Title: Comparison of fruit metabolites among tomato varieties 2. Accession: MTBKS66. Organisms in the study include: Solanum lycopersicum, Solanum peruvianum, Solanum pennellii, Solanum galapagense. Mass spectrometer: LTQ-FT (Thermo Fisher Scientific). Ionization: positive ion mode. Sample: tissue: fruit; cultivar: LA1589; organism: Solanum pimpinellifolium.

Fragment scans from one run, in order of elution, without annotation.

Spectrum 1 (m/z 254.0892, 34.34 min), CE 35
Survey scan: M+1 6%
130.0964 15
151.1158 100
152.0842 87
153.0854 8
186.2068 6
198.2412 11
212.1695 7
226.0038 13
239.2306 25
240.0000 8

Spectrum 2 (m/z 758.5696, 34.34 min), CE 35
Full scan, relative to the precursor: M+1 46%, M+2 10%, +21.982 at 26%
283.2057 19
352.2664 11
403.0557 11
478.4008 41
496.3926 28
502.3851 100
626.5174 23
715.2499 10
730.9824 9
740.2927 32

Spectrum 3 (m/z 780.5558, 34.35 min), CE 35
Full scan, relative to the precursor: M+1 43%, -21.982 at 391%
469.2772 65
486.1815 37
500.3898 68
518.4768 47
520.3842 57
567.6139 33
597.2839 31
721.2300 100
726.7631 32
761.9951 56

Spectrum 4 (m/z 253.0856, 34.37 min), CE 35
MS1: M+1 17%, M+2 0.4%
129.0691 6
151.1059 100
152.1073 11
167.1339 8
180.0408 4
225.1136 8
237.9637 22
239.0488 12

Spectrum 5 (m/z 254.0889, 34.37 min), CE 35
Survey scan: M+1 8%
107.1164 5
151.0149 91
151.9930 100
153.0464 8
156.1171 4
198.2006 10
226.1468 11
236.0744 6
239.0911 38
240.0433 18

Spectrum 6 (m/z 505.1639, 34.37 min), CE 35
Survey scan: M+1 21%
193.2434 9
253.1590 100
278.8225 9
300.2207 10
317.3779 10
343.0331 13
393.3292 7
445.4648 9
486.4076 9
487.3538 28

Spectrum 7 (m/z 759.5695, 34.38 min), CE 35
478.4599 80
479.4532 23
496.3202 27
497.5106 87
502.2787 100
503.3615 35
575.4672 23
648.3265 30
659.2957 16
660.9957 31

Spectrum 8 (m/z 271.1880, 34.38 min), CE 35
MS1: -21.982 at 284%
147.1418 34
205.0581 32
207.1022 26
210.9592 66
221.1734 79
226.1741 26
229.8835 61
242.8735 100
253.3185 40
254.0946 39

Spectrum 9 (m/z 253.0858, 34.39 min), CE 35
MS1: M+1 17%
151.0869 100
152.0716 11
225.0928 12
238.2591 4
239.1320 8

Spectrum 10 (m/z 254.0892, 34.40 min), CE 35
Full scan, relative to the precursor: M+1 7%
104.0499 12
129.0715 11
130.0826 8
151.0795 92
151.9501 100
153.0325 5
168.0423 6
198.1109 18
226.2236 13
239.2168 28

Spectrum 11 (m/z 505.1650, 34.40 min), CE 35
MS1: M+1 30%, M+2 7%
253.0718 100
378.6796 7
431.4020 10
445.1484 5
483.6951 7
486.1657 6
486.9758 7
496.2603 5
496.9341 5

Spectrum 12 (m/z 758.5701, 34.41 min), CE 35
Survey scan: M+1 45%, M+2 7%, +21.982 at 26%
476.4073 7
478.3155 33
496.3830 100
502.3017 65
520.2433 9
575.4669 5
595.8957 5
617.3367 5
687.0151 26
740.3846 15

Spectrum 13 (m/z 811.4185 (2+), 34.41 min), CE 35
666.4691 15
679.7967 14
680.5253 54
722.8416 12
736.4113 34
737.0320 100
788.3152 18
1164.4506 8
1165.5337 18
1222.5223 8

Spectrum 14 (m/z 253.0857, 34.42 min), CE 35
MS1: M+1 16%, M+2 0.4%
103.1284 5
129.0888 12
151.1106 100
207.1245 4
225.2356 8
238.1648 11
239.1643 11

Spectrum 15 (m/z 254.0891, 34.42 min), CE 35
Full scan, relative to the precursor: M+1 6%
129.9828 6
151.1258 100
152.1476 99
153.1083 12
168.1474 9
210.8873 5
226.1587 35
239.0798 29
240.2708 11

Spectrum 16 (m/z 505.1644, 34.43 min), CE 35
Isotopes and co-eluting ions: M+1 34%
193.2052 30
249.2071 27
253.1386 88
364.0913 42
376.1705 30
431.8700 100
445.3212 31
461.3261 34
487.4197 30
503.0783 31

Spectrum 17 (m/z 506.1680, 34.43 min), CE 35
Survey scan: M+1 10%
253.1335 100
254.2168 84
432.7285 22
440.4062 5
441.9658 4
468.8054 5
487.7614 5
496.8706 10

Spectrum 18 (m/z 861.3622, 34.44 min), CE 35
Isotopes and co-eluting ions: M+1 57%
442.2868 10
503.1673 13
543.0580 12
608.1157 11
609.2642 9
699.3037 16
701.4800 11
821.5333 9
829.6104 100
842.9454 19

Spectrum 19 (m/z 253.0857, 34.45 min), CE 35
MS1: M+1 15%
129.1244 7
151.0786 100
152.1109 8
179.0961 4
185.0910 4
197.1126 5
225.1190 10
238.0477 14
239.1194 10

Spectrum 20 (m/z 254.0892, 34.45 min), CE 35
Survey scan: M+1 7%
129.1596 11
130.0822 16
142.0667 9
151.0858 100
152.1301 97
153.1310 9
198.0939 8
226.2519 18
239.1719 38
240.1855 6

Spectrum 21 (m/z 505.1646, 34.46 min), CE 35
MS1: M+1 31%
253.1748 58
257.1309 20
365.3549 28
432.4774 24
445.2664 25
446.3080 21
458.5332 44
467.0154 30
486.8411 28
487.4482 100

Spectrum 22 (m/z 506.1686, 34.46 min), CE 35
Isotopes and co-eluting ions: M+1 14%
184.1233 7
253.1136 100
254.1658 99
390.3119 5
432.7461 5
435.7003 8
441.6623 5
487.3124 6
497.4372 5

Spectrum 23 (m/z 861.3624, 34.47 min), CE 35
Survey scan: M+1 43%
417.4545 19
609.3550 28
663.4721 30
699.5007 100
737.6071 35
756.2983 42
761.4504 20
799.5439 18
829.4244 45
843.4417 46

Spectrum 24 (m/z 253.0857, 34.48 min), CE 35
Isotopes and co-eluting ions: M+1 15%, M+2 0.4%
129.1073 8
151.1168 100
197.0228 5
225.2045 10
238.0840 16
239.1121 4

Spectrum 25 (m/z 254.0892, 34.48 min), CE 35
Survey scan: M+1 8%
151.1480 91
152.1080 100
168.0188 5
226.2528 34
236.7277 5
239.0297 47

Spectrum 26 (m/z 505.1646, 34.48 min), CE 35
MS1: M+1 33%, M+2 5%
217.2760 20
253.2190 100
310.9657 25
316.2130 35
343.1929 45
431.9048 75
434.3998 23
449.3657 27
459.0977 23
486.5316 53

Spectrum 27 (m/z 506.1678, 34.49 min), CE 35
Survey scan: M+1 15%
176.9198 4
253.0803 88
254.1417 100
400.9427 8
424.9964 7
432.9034 9

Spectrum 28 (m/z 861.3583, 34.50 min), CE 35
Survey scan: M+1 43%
534.8069 21
549.5137 23
647.3696 23
663.2519 19
699.3874 22
776.7204 23
810.8763 42
829.4037 100
842.7000 35
851.7426 46

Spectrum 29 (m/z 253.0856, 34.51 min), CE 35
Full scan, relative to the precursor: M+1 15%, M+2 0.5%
129.0896 11
151.0983 100
152.0913 13
167.1603 6
169.1766 6
197.1985 7
225.1447 11
238.0953 7
239.2171 10

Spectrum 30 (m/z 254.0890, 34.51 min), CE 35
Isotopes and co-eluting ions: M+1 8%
129.1226 11
129.9837 17
151.0034 76
152.1068 100
170.1465 7
180.0869 9
195.2133 5
198.2021 11
226.2218 6
239.0129 33

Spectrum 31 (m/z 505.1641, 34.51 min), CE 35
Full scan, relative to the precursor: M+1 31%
193.1713 9
196.1991 5
253.2493 100
423.7812 7
435.0478 7
454.2552 5
454.9165 10
486.3723 6
487.2536 16
488.1003 5

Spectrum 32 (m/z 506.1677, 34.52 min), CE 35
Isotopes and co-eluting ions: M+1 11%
250.2482 9
253.1022 61
254.2123 100
277.2109 13
278.2053 8
317.2423 31
408.4096 14
442.2932 9
487.3822 14
496.8063 14

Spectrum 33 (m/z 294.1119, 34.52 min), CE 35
208.2296 5
248.0259 22
249.1435 100
253.0118 8
258.1819 6
267.1973 5
273.2447 26
276.3461 54
277.2715 7
279.3437 7

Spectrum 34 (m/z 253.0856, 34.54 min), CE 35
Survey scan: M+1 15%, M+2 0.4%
129.1090 14
151.1197 100
185.1357 18
225.1920 25
238.0170 29
238.9851 10

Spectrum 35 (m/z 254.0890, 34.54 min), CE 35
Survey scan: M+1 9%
130.1674 12
150.9690 66
152.0407 100
179.9348 12
196.9821 7
198.1934 11
226.2551 9
239.0829 24

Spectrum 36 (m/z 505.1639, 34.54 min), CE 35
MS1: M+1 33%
253.1446 100
382.8659 5
460.3358 5
486.5212 11
487.3377 18
496.0857 10

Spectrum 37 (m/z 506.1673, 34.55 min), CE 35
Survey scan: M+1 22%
183.9864 16
253.2280 48
254.1728 100
316.9258 11
409.7771 12
432.3206 18
449.9117 16
450.5166 13
478.3914 14
487.8307 20

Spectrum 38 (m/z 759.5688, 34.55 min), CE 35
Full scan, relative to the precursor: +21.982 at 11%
478.2770 65
479.3879 30
496.2501 100
497.3988 60
502.3900 41
503.3717 71
504.1741 9
533.9081 13
575.1740 11
576.3001 19

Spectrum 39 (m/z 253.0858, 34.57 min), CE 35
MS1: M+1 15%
95.0633 6
129.1258 19
151.0783 100
179.0852 12
225.2090 6
239.0728 6

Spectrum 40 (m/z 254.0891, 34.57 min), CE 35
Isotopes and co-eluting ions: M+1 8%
130.0446 7
151.0802 69
152.0444 100
166.1216 6
170.0694 6
180.1991 5
198.1584 5
207.0368 6
226.1725 8
239.1988 27

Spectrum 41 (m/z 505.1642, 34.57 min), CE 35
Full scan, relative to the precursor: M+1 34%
183.9485 9
189.2191 7
253.2648 100
430.1469 6
433.7454 7
445.0682 6
459.4777 6
461.1977 7
486.4365 17
496.4454 23

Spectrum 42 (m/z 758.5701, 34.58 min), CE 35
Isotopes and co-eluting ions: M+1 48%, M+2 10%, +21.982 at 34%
496.4669 100
502.2515 66
502.8857 38
518.4263 19
545.4650 16
575.1771 16
617.5709 19
699.8864 11
728.9218 14
740.2891 14

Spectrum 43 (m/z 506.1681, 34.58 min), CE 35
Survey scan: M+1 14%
193.1822 20
217.9515 46
253.1480 100
254.1732 50
306.2299 24
341.0919 21
398.8458 30
432.7804 39
487.5834 34
488.4702 29

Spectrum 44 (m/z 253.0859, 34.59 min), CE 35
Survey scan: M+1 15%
107.0806 4
151.1240 100
152.1446 5
185.1460 7
225.2596 9
226.0546 4
238.0867 8

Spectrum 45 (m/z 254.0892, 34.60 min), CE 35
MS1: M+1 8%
129.1696 11
130.0180 9
151.1418 100
152.0773 90
153.1105 11
180.1559 9
198.2401 21
226.1570 15
239.1384 30
240.0565 9

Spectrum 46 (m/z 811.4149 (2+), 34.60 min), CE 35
666.2236 14
680.2562 51
681.0187 14
722.8045 12
736.7762 100
737.5056 33
788.4536 24
1066.4688 9
1164.5087 9
1165.5033 17

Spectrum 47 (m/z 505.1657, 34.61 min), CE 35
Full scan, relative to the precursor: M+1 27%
253.3078 100
259.3162 11
340.2582 14
353.8316 10
371.7120 10
411.8885 17
455.7379 16
473.1605 11
478.2452 15
487.4558 32

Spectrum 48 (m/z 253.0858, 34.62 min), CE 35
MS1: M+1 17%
151.1119 100
152.0553 10
225.2607 19
238.1881 14
239.1897 7

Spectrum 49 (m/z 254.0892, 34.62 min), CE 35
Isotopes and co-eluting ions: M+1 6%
130.0196 11
145.1760 5
151.0667 84
152.1707 100
153.1756 8
207.9249 6
226.0862 13
238.1481 7
239.1285 13
240.1533 5

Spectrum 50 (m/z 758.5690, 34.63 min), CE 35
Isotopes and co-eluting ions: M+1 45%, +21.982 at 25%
478.3939 13
496.3539 100
502.3627 90
504.3785 14
507.6757 25
553.7195 27
596.4083 13
617.4954 17
660.5446 19
708.3314 15

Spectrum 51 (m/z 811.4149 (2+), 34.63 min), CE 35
666.5342 13
680.3985 58
722.9323 17
736.4647 21
737.0685 100
788.3991 19
793.6578 15
1164.4698 8
1165.4960 17
1222.5510 9

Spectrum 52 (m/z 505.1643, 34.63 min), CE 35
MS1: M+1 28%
253.2157 100
254.7349 14
343.2684 15
376.7205 23
395.3050 21
409.1479 24
431.6592 22
459.1916 18
486.5294 44
487.3243 38

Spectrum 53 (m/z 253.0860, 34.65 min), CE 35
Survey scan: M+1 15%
129.1130 10
151.0085 100
152.1271 5
238.1103 6

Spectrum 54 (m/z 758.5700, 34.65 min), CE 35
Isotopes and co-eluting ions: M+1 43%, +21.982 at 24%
478.3256 100
496.2267 21
496.8941 28
502.4089 91
654.3112 36
694.5123 16

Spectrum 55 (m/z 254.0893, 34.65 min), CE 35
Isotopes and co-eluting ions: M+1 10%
129.0842 12
151.0537 100
152.1058 84
153.0334 6
168.0645 12
198.2083 6
226.0950 16
236.1029 6
238.9730 25
240.1169 11

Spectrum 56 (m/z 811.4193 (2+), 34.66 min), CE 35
666.1789 14
680.2852 45
681.0543 13
723.0618 13
736.8002 100
737.4871 38
788.3107 16
789.1131 11
793.7620 15
1165.5520 17

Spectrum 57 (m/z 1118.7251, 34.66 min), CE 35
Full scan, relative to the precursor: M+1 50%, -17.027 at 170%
422.2894 18
609.3115 16
938.2241 21
956.2067 100
964.6946 31
984.6014 24
999.3857 15
1027.9856 13
1088.1392 31
1090.1628 16

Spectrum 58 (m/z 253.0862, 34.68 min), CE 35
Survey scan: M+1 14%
129.1624 4
151.1364 100
197.1942 11
225.1904 8
238.1857 17
239.2894 4

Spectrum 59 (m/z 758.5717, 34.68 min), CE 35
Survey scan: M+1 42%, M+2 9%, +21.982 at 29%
478.4129 88
496.4875 77
502.4523 70
520.1913 99
584.0405 35
660.7307 36
687.1234 21
730.5219 23
735.4063 29
740.4684 100

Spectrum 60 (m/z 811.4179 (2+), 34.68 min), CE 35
666.3629 13
679.9216 17
680.5392 37
723.0136 14
736.7745 100
737.5277 33
788.5302 24
793.6555 7
1164.5636 8
1165.5791 19

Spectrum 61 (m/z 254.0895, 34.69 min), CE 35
103.0421 6
129.0566 19
151.0636 100
152.1594 91
168.1226 6
180.2306 8
198.2162 8
226.2532 17
239.1896 11
240.0889 9

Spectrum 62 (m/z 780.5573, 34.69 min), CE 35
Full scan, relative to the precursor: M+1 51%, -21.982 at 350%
456.0549 29
500.4325 100
502.3029 46
520.5444 27
548.5207 57
597.4910 30
618.3088 37
697.1995 60
721.5325 84
762.4728 28

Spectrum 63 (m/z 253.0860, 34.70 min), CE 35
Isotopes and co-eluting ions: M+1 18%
129.1598 8
151.0372 100
152.1678 4
169.1832 5
238.2219 24
239.1365 4

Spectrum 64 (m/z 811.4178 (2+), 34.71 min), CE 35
666.1910 11
680.1722 56
680.8906 17
722.9676 15
736.7761 100
737.4481 31
788.5093 25
793.7715 10
1164.4624 9
1165.5039 17

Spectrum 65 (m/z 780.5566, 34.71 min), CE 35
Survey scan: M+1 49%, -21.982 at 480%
443.4518 16
502.4243 45
520.5848 53
525.9339 17
548.3260 28
682.5720 19
691.7700 15
697.4458 27
721.2284 100
762.3351 27

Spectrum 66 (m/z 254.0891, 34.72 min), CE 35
151.0219 100
152.1116 70
152.8323 6
168.1282 9
186.0968 4
195.1196 7
226.1488 14
239.1160 19

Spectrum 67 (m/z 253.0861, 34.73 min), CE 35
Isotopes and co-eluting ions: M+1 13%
129.0877 10
151.0889 100
152.1245 6
225.1691 10
235.1971 4
238.0593 21
239.1275 5

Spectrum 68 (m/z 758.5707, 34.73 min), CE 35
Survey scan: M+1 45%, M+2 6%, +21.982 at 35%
326.8884 9
343.2856 10
415.2026 8
478.4939 71
496.7126 7
502.4086 100
577.7413 5
617.5381 7
667.8694 6
740.1560 16

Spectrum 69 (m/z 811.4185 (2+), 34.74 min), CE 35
666.3177 18
680.3989 64
722.7260 12
736.8162 100
737.5106 40
788.5132 22
794.1785 12
1066.5278 8
1164.5254 9
1165.5225 17

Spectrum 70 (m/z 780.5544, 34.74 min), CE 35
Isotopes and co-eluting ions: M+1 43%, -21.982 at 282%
500.2082 18
518.3494 13
524.4299 13
553.5910 14
597.3769 26
617.2523 14
618.3857 23
721.4915 100
729.9883 24
762.2322 35

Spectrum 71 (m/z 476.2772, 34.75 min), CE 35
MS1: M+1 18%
335.3034 100

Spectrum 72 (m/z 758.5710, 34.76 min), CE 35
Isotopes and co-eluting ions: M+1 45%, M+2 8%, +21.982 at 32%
293.2957 15
445.7905 46
496.4464 100
502.3559 49
560.4410 55
575.5681 10
656.9628 15
663.2592 30
722.7665 9

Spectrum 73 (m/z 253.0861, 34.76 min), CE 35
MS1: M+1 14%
128.9814 11
129.9853 4
151.1303 100
225.0747 13
238.0754 18

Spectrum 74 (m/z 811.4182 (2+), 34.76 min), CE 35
666.2293 12
680.3597 51
723.0187 16
736.9172 100
788.5598 20
793.6998 9
1066.4644 6
1164.6357 9
1165.5261 14
1222.5071 6

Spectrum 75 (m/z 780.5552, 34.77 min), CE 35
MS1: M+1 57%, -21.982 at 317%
502.5815 34
518.1879 28
575.5290 14
597.3692 25
618.5636 16
680.3037 22
697.2791 27
721.2864 100
748.0317 16
762.4207 24

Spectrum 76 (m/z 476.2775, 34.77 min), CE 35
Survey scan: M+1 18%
335.2380 100

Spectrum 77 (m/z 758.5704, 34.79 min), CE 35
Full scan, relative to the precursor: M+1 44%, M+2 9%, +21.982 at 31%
326.7430 19
340.9310 13
478.5341 33
496.4682 62
502.3222 100
575.6219 10
578.1984 10
595.8113 12
681.2184 21
740.3069 15

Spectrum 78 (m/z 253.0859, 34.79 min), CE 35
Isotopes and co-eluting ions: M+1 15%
128.9992 12
151.1375 100
169.1388 5
185.2018 7
225.0855 20
235.0805 6
238.0257 11
239.0589 7

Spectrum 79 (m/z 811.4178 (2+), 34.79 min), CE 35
666.4985 15
679.7507 10
680.5107 51
722.9493 14
736.7725 100
737.5922 36
788.3798 20
788.9893 11
1165.5040 23
1222.5896 10

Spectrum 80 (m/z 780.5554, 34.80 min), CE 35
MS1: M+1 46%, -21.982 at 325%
323.3036 24
449.1898 27
518.4540 73
520.4302 54
583.2073 30
597.6076 23
721.2509 100
748.5518 30
762.1602 72
762.9683 18

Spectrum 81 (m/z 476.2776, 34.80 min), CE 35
335.2637 100

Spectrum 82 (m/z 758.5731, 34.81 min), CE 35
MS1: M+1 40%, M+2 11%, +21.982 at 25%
478.4107 80
496.3332 100
502.2858 21
520.1046 28
573.5317 16
575.7645 17
601.3797 17
620.4057 7
680.1295 12
740.1213 46

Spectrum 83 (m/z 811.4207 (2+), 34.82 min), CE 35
666.2890 13
680.2430 50
681.0171 20
722.6956 14
736.7867 100
737.5018 31
788.3635 18
793.9501 9
1066.5090 11
1165.5249 21

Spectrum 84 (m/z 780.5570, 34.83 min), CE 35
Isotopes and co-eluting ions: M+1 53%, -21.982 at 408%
467.3883 13
500.3373 23
502.3446 32
518.1851 19
597.4463 23
618.6572 19
697.5040 23
721.4151 100
744.5544 19
762.4535 13

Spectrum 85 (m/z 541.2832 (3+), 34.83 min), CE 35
491.3854 14
509.6503 8
525.3671 6
679.9710 4
736.4682 100

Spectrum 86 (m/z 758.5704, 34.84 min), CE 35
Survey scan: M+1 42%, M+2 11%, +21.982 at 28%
425.4774 5
478.4660 4
480.0072 4
496.3195 15
502.3136 100
589.2059 11
673.1426 12

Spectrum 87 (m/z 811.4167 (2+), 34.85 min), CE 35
666.2692 8
680.3904 47
722.8655 12
728.0472 6
736.9528 100
788.2998 15
789.0604 7
793.5858 9
1165.5045 15
1222.5385 9

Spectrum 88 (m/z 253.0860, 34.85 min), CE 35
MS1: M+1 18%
129.1022 12
151.0961 100
185.0882 5
194.1647 6
197.1758 9
207.2375 5
225.1318 7
235.1033 7
238.2070 17
239.0983 8

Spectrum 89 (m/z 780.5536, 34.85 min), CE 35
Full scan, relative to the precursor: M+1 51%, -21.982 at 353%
379.0629 21
500.3577 42
502.3762 29
518.1799 45
590.2589 15
597.5772 23
618.4225 16
697.4355 30
721.3671 100
762.4779 19

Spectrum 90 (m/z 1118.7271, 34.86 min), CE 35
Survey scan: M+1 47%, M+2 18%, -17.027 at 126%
449.4739 27
527.2748 100
666.0469 23
776.5759 18
793.3615 37
880.6338 44
956.1359 26
956.8018 23
1019.3800 18
1100.3430 89

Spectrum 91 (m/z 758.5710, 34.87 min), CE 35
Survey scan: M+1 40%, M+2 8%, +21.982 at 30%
450.3808 22
478.3989 63
495.7776 34
496.4368 62
502.5026 100
520.3746 48
584.8822 17
676.8647 26
740.5536 19
741.1946 46

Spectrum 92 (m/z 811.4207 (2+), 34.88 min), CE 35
666.6047 14
680.0211 17
680.7368 46
722.7517 14
736.7737 100
737.5926 43
788.5103 24
793.5934 11
1164.5618 10
1165.4989 20

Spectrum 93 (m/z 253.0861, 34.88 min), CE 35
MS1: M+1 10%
129.0328 9
151.0976 100
152.0683 7
196.9037 5
206.9815 5
225.2508 10
235.2224 10
238.0960 14
239.0503 5

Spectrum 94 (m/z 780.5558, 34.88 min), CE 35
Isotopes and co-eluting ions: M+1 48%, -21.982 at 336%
442.8616 23
500.3880 35
502.4547 33
518.3702 34
597.4892 49
618.3888 14
621.3656 21
697.4413 45
721.3231 100
762.2971 34

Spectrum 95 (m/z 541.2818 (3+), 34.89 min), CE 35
491.4067 14
509.6826 10
525.6024 5
680.0225 4
736.5237 100

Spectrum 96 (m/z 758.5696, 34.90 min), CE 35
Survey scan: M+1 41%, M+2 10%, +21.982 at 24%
474.3273 31
478.3565 42
496.3815 78
502.4455 100
559.5870 12
611.1055 21
642.3885 57
736.0600 15
739.8919 29
740.5156 49

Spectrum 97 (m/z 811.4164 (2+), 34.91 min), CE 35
666.5372 12
680.2198 58
681.0144 19
722.8013 11
736.7670 100
737.4782 32
788.3484 17
1164.6439 11
1165.5381 15
1222.5347 10

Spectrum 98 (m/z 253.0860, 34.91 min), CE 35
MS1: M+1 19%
151.0798 100
152.0809 6
185.1295 7
197.0465 7
207.1306 14
225.1654 6
234.9868 8
238.1575 14

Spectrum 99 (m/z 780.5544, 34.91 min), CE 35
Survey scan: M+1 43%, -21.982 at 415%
500.3218 35
502.3748 56
597.4297 20
629.4236 18
642.7302 18
646.4391 11
697.4388 20
721.3644 100
743.8953 12
762.5238 46

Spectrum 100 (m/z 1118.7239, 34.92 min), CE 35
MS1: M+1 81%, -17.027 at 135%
470.1374 30
647.4764 11
759.4155 35
794.3400 14
818.3370 48
830.0751 29
956.4326 85
978.2355 45
1004.6160 100
1110.0259 13
